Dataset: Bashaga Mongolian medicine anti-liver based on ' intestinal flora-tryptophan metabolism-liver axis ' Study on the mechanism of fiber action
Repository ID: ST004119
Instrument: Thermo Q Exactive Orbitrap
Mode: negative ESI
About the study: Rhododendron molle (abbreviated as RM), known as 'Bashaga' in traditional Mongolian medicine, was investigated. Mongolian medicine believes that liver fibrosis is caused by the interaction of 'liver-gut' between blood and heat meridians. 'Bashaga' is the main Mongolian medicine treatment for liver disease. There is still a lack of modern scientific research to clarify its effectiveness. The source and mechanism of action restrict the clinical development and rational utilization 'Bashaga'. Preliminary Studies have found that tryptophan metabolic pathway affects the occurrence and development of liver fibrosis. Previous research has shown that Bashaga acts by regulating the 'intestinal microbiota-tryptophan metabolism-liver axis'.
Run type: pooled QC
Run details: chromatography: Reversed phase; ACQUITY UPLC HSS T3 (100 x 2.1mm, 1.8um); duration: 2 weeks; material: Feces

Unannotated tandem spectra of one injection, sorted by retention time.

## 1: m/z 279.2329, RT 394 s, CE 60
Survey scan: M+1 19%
mass/charge | 57.0330 | 69.9046 | 98.8925 | 138.1260 | 176.0565
abundance | 100 | 57 | 56 | 53 | 62

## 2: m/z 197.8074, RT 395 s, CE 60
mass/charge | 56.0662 | 61.9868 | 103.9192 | 160.8410 | 161.8415 | 162.8381
abundance | 1 | 11 | 3 | 34 | 2 | 100

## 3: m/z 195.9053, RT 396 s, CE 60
mass/charge | 61.9870 | 78.9577 | 103.9189 | 158.8449 | 160.8410 | 185.1985
abundance | 16 | 1 | 100 | 1 | 93 | 1

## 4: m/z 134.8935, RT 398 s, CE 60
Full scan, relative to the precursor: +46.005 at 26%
mass/charge | 57.0790 | 99.9245 | 100.9247 | 131.0753 | 134.8936
abundance | 5 | 100 | 8 | 5 | 31

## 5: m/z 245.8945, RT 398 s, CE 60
mass/charge | 61.9870 | 62.3334 | 75.7833 | 78.9575 | 92.3423 | 113.6224 | 123.3335 | 144.5501 | 160.3629 | 172.2608 | 187.9991 | 225.3894 | 235.4623
abundance | 100 | 3 | 3 | 4 | 4 | 3 | 4 | 4 | 3 | 3 | 3 | 3 | 3

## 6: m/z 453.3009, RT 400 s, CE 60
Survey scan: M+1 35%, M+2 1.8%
mass/charge | 92.9618 | 125.9320 | 150.1349 | 158.8489 | 365.7468
abundance | 85 | 79 | 69 | 79 | 100

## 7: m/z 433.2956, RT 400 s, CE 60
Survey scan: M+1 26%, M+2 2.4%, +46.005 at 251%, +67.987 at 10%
mass/charge | 223.9108 | 246.8373 | 389.7544 | 408.1369
abundance | 75 | 81 | 82 | 100

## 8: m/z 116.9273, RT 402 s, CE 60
mass/charge | 99.9244 | 100.9246 | 116.9273
abundance | 100 | 11 | 15

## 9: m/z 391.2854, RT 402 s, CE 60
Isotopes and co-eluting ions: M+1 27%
mass/charge | 57.0330 | 69.0332 | 89.9758 | 236.7339 | 343.2601 | 345.2811 | 391.2848
abundance | 55 | 68 | 44 | 46 | 65 | 61 | 100

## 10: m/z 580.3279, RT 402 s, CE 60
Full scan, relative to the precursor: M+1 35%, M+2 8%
mass/charge | 52.9654 | 75.9397 | 78.9575 | 86.0402 | 116.0492 | 118.8832 | 131.0360 | 144.0442 | 146.0603 | 361.1214 | 369.7216
abundance | 4 | 5 | 8 | 6 | 100 | 6 | 12 | 81 | 11 | 6 | 7

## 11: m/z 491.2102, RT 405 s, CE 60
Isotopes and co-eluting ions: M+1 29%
mass/charge | 50.0349 | 61.9870 | 72.9691 | 74.9521 | 76.0930 | 87.9239 | 99.9245 | 103.9190 | 115.9195 | 116.9274 | 171.0091 | 261.8394 | 400.7290
abundance | 7 | 13 | 7 | 7 | 8 | 9 | 79 | 30 | 8 | 100 | 10 | 9 | 7

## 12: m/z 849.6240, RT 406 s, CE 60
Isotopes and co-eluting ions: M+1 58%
mass/charge | 246.2743 | 284.2921 | 520.9236 | 819.2156
abundance | 80 | 81 | 100 | 90

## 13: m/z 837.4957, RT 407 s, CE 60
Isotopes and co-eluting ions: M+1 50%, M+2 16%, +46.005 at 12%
mass/charge | 95.8668 | 96.0266 | 116.0393 | 156.0286 | 400.6980 | 520.9161 | 615.8412 | 696.2336
abundance | 80 | 87 | 70 | 75 | 79 | 100 | 86 | 87

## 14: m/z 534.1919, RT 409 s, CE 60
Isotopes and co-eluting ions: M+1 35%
mass/charge | 61.9868 | 155.0114 | 368.3210 | 486.5675 | 520.7479
abundance | 100 | 68 | 78 | 78 | 86

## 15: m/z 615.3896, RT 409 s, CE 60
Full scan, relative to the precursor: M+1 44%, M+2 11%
mass/charge | 51.4836 | 57.0332 | 63.7432 | 67.6269 | 92.3404 | 92.3458 | 108.6368 | 120.6193
abundance | 26 | 29 | 25 | 25 | 100 | 61 | 26 | 27

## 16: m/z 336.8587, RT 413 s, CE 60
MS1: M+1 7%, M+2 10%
mass/charge | 78.8712 | 122.1002 | 150.8144 | 220.0969 | 234.1984 | 274.9609
abundance | 96 | 78 | 100 | 84 | 99 | 87

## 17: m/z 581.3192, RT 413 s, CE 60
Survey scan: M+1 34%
mass/charge | 61.9869 | 78.9577 | 116.0492 | 144.0443 | 182.9102 | 299.9179
abundance | 100 | 2 | 3 | 3 | 2 | 2

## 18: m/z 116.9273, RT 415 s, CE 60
mass/charge | 99.9244 | 100.9245 | 116.9272
abundance | 100 | 10 | 13

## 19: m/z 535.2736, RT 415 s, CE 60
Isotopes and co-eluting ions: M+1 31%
mass/charge | 58.9470 | 78.9576 | 79.9557 | 96.9587 | 223.1766 | 269.7515 | 356.7736
abundance | 7 | 14 | 36 | 100 | 9 | 8 | 9

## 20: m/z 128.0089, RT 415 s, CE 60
mass/charge | 52.9830 | 71.0671 | 99.0582 | 105.9418
abundance | 87 | 82 | 91 | 100

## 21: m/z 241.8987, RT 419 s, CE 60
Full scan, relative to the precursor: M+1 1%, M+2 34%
mass/charge | 61.9869 | 103.9188
abundance | 20 | 100

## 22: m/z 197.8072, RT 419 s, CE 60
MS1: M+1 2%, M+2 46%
mass/charge | 61.9870 | 103.9189 | 115.8904 | 118.1430 | 160.8412 | 162.8381 | 163.8380 | 197.8103
abundance | 12 | 2 | 1 | 1 | 35 | 100 | 2 | 2

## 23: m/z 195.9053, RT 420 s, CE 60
mass/charge | 61.9871 | 103.9189 | 158.8463 | 160.8410 | 161.8416 | 170.0136
abundance | 18 | 74 | 2 | 100 | 2 | 1

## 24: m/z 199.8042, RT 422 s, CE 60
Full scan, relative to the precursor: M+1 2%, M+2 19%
mass/charge | 61.9870 | 99.9239 | 162.8380 | 163.8386 | 164.8351
abundance | 9 | 7 | 100 | 4 | 89

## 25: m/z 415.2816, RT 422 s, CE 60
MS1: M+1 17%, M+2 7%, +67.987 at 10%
mass/charge | 72.0441 | 83.9326 | 87.0548 | 99.0547
abundance | 79 | 59 | 82 | 100

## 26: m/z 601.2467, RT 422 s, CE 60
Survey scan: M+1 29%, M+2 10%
mass/charge | 61.9871 | 291.3217 | 294.0429 | 310.8659
abundance | 82 | 91 | 100 | 93

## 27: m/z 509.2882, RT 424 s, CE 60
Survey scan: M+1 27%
mass/charge | 77.9096 | 78.9577 | 96.9584 | 96.9681 | 152.9946 | 301.3260 | 305.1844 | 404.1289 | 450.2214
abundance | 1 | 100 | 2 | 2 | 5 | 2 | 1 | 1 | 1

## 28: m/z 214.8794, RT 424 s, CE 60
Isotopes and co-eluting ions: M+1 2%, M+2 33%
mass/charge | 61.9869 | 67.0938 | 116.0136 | 122.8929 | 123.8935 | 144.0079 | 202.1276
abundance | 59 | 1 | 2 | 100 | 2 | 22 | 2

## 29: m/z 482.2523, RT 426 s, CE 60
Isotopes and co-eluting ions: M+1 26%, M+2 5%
mass/charge | 78.9576 | 95.9510 | 96.9589 | 121.1067 | 121.9180 | 152.9940 | 163.0459
abundance | 100 | 4 | 5 | 3 | 2 | 3 | 2

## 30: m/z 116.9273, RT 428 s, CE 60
mass/charge | 99.9244 | 100.9246 | 116.9272
abundance | 100 | 9 | 15

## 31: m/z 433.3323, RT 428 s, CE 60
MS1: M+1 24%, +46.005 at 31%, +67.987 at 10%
mass/charge | 60.0993 | 67.5558 | 68.4545 | 75.0043 | 93.4113 | 121.7787 | 179.4936 | 180.4713 | 191.0201
abundance | 71 | 83 | 75 | 89 | 97 | 87 | 85 | 100 | 85

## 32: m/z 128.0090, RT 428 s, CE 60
mass/charge | 57.8320 | 68.9033 | 72.6891 | 81.8760 | 84.3248
abundance | 87 | 97 | 82 | 100 | 87

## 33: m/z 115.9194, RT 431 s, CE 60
mass/charge | 99.9244 | 100.9246 | 115.9194
abundance | 100 | 3 | 10

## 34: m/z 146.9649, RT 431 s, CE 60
mass/charge | 58.9575 | 61.9869 | 87.9239
abundance | 4 | 100 | 7

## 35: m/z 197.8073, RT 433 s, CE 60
mass/charge | 61.9868 | 158.9739 | 160.8411 | 162.8380
abundance | 15 | 3 | 32 | 100

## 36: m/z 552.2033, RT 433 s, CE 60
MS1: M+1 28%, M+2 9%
mass/charge | 62.9626 | 78.9576 | 96.9678 | 99.9243 | 136.9084 | 196.8943
abundance | 5 | 100 | 1 | 8 | 3 | 1

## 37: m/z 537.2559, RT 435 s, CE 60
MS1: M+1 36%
mass/charge | 61.9869 | 78.9576 | 139.8186 | 247.7699 | 314.7048 | 363.7130 | 530.2469
abundance | 88 | 100 | 7 | 7 | 7 | 7 | 8

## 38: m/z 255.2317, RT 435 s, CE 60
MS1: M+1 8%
mass/charge | 70.9190 | 71.0008 | 89.1024 | 98.8648 | 151.8608 | 154.0984 | 175.1871
abundance | 81 | 83 | 87 | 94 | 100 | 96 | 94

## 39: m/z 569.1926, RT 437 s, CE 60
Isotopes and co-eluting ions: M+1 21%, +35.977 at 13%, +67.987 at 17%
mass/charge | 57.9136 | 62.0808 | 78.9577 | 165.9786 | 191.1607 | 503.3119
abundance | 10 | 9 | 100 | 11 | 9 | 12

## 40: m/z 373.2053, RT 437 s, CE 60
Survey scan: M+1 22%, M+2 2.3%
mass/charge | 79.9559 | 91.0431 | 173.2011 | 262.0992
abundance | 100 | 1 | 1 | 1

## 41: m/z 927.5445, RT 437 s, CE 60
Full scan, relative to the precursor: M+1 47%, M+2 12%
mass/charge | 74.9143 | 78.9576 | 229.9143 | 520.4022 | 736.0739
abundance | 6 | 100 | 6 | 7 | 8

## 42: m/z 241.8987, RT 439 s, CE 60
mass/charge | 61.9869 | 103.9189 | 104.9192
abundance | 21 | 100 | 1

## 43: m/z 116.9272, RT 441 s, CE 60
mass/charge | 99.9244 | 100.9245 | 116.9272
abundance | 100 | 12 | 14

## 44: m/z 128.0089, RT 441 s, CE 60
mass/charge | 67.8909 | 85.9410 | 92.3440 | 109.9086 | 125.4416
abundance | 18 | 17 | 100 | 20 | 18

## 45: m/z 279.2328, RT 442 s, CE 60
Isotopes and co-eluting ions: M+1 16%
mass/charge | 54.4735 | 57.9773 | 75.7161 | 87.2872 | 92.3437 | 93.4833 | 112.2984 | 145.7584
abundance | 72 | 66 | 70 | 71 | 100 | 82 | 73 | 75

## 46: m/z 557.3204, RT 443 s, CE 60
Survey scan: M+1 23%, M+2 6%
mass/charge | 61.9869 | 78.9575
abundance | 100 | 3

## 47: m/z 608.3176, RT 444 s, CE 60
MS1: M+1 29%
mass/charge | 78.9576 | 87.8747 | 111.9750 | 317.9805 | 448.8221 | 462.1703
abundance | 100 | 82 | 73 | 79 | 77 | 82

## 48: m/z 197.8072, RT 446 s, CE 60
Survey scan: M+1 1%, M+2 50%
mass/charge | 60.0176 | 61.9869 | 86.9182 | 103.9189 | 119.9114 | 160.8413 | 161.8402 | 162.8380 | 196.0964
abundance | 2 | 14 | 2 | 2 | 2 | 34 | 2 | 100 | 2

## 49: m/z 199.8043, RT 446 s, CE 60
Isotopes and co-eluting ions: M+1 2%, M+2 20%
mass/charge | 61.9869 | 99.9244 | 157.0267 | 162.8381 | 164.8347 | 182.0519 | 186.7853
abundance | 9 | 10 | 8 | 100 | 72 | 7 | 6

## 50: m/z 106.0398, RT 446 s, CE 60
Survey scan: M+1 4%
mass/charge | 61.5109 | 65.0131 | 92.3402 | 92.3451
abundance | 56 | 97 | 100 | 84

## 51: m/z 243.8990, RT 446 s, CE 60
mass/charge | 61.9869 | 119.9226
abundance | 100 | 1

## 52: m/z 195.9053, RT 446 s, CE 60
mass/charge | 61.9123 | 61.9446 | 61.9869 | 98.9458 | 103.9189 | 112.8669 | 130.0233 | 160.8410
abundance | 2 | 2 | 12 | 2 | 74 | 2 | 2 | 100

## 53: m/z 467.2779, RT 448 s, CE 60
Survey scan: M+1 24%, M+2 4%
mass/charge | 78.9576 | 96.9682 | 152.9950
abundance | 100 | 3 | 3

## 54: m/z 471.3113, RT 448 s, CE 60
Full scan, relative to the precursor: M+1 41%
mass/charge | 78.9575 | 84.8805 | 87.9507 | 111.0434 | 136.0621 | 171.0767 | 207.2298 | 233.2563 | 287.7332
abundance | 100 | 56 | 49 | 87 | 51 | 54 | 63 | 69 | 54

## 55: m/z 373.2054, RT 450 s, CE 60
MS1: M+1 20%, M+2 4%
mass/charge | 57.6967 | 58.2072 | 61.0197 | 79.9559 | 92.3408 | 109.0511 | 113.1966 | 164.6302 | 221.5235
abundance | 1 | 1 | 1 | 100 | 7 | 2 | 1 | 2 | 2

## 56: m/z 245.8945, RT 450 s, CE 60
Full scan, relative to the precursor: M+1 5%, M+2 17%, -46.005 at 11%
mass/charge | 51.7259 | 61.9869 | 64.6773 | 91.9199 | 92.3438 | 109.5615 | 130.2354 | 173.3725 | 214.2970 | 222.8310
abundance | 1 | 100 | 2 | 2 | 8 | 2 | 2 | 2 | 2 | 2

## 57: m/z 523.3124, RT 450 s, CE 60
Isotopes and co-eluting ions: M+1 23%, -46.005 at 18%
mass/charge | 57.0523 | 77.9717 | 78.9577 | 99.8628 | 401.7187
abundance | 14 | 12 | 100 | 16 | 14

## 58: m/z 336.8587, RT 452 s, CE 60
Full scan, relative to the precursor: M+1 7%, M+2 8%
mass/charge | 62.0934 | 87.9238 | 154.9986 | 192.9318
abundance | 36 | 100 | 51 | 48

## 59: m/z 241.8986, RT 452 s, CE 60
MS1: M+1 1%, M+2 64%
mass/charge | 50.4560 | 56.9284 | 61.9870 | 90.5817 | 91.5172 | 92.3454 | 95.5320 | 103.9189 | 215.5736 | 237.3610
abundance | 1 | 1 | 22 | 2 | 1 | 2 | 1 | 100 | 2 | 1

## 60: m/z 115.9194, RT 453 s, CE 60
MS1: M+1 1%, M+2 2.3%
mass/charge | 97.9299 | 99.9244 | 100.9245 | 115.9194
abundance | 1 | 100 | 3 | 9

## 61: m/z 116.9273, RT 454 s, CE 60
mass/charge | 99.9244 | 100.9245 | 116.9271
abundance | 100 | 11 | 14

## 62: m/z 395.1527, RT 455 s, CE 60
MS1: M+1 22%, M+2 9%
mass/charge | 71.0475 | 99.9245 | 116.9272 | 150.1907 | 282.8405 | 384.2867
abundance | 71 | 100 | 72 | 73 | 85 | 92

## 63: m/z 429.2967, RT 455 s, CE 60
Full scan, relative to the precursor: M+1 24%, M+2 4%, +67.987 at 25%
mass/charge | 72.1068 | 87.0548 | 99.0548 | 285.1948 | 364.2926
abundance | 21 | 56 | 100 | 23 | 24

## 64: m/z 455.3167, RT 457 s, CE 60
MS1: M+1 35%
mass/charge | 83.0488 | 100.8598 | 115.0040 | 294.8167 | 356.9404 | 387.3205 | 455.3130
abundance | 100 | 58 | 56 | 59 | 67 | 59 | 79

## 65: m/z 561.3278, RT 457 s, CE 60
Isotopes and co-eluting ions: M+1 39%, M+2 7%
mass/charge | 76.0668 | 81.9413 | 103.0155 | 248.7713 | 275.8969 | 379.7010 | 468.4030 | 471.8561
abundance | 74 | 82 | 72 | 85 | 97 | 91 | 85 | 100

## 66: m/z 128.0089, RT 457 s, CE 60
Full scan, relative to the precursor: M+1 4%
mass/charge | 52.9826 | 56.9467
abundance | 100 | 91

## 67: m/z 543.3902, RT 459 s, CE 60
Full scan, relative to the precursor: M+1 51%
mass/charge | 54.4509 | 77.6487 | 78.5559 | 79.3517 | 81.6593 | 92.3432 | 106.7983 | 168.6099 | 170.7669 | 175.9838
abundance | 84 | 89 | 85 | 83 | 83 | 94 | 96 | 100 | 90 | 89

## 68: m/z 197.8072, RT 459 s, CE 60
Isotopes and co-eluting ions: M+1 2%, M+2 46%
mass/charge | 61.9868 | 102.9740 | 160.8414 | 162.8380 | 180.0617
abundance | 13 | 3 | 38 | 100 | 3

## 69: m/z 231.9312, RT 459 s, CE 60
mass/charge | 54.4744 | 57.2588 | 57.7221 | 58.6279 | 61.9869 | 99.9245 | 100.2333 | 145.1646
abundance | 49 | 59 | 53 | 46 | 72 | 100 | 54 | 58

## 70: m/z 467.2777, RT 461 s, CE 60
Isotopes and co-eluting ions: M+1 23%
mass/charge | 78.9576 | 152.9949
abundance | 100 | 3

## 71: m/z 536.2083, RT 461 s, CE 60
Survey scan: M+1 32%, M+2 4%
mass/charge | 64.0479 | 71.0642 | 78.9576 | 93.9914 | 104.8557 | 400.4058
abundance | 4 | 4 | 100 | 4 | 5 | 6

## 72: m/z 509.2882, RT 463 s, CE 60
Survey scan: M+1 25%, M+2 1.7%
mass/charge | 51.5972 | 52.3242 | 53.7900 | 75.1163 | 78.9576 | 83.2762 | 91.6683 | 92.3439 | 96.9584 | 103.4891 | 138.5903 | 152.4058 | 154.2585 | 207.4417 | 272.3582 | 334.8291
abundance | 4 | 4 | 4 | 4 | 100 | 5 | 4 | 10 | 5 | 4 | 5 | 4 | 4 | 5 | 5 | 5

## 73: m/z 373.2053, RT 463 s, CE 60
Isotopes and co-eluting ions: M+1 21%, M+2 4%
mass/charge | 79.9559 | 94.0374 | 151.0103 | 173.8740 | 269.9843
abundance | 100 | 3 | 3 | 4 | 4

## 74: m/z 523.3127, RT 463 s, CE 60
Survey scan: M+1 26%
mass/charge | 51.0243 | 51.9356 | 78.9576 | 79.9560 | 96.0862 | 96.9586 | 297.3361 | 346.0167 | 391.9024 | 489.0595 | 497.9707 | 520.9232
abundance | 39 | 40 | 100 | 67 | 47 | 68 | 58 | 69 | 68 | 56 | 53 | 60
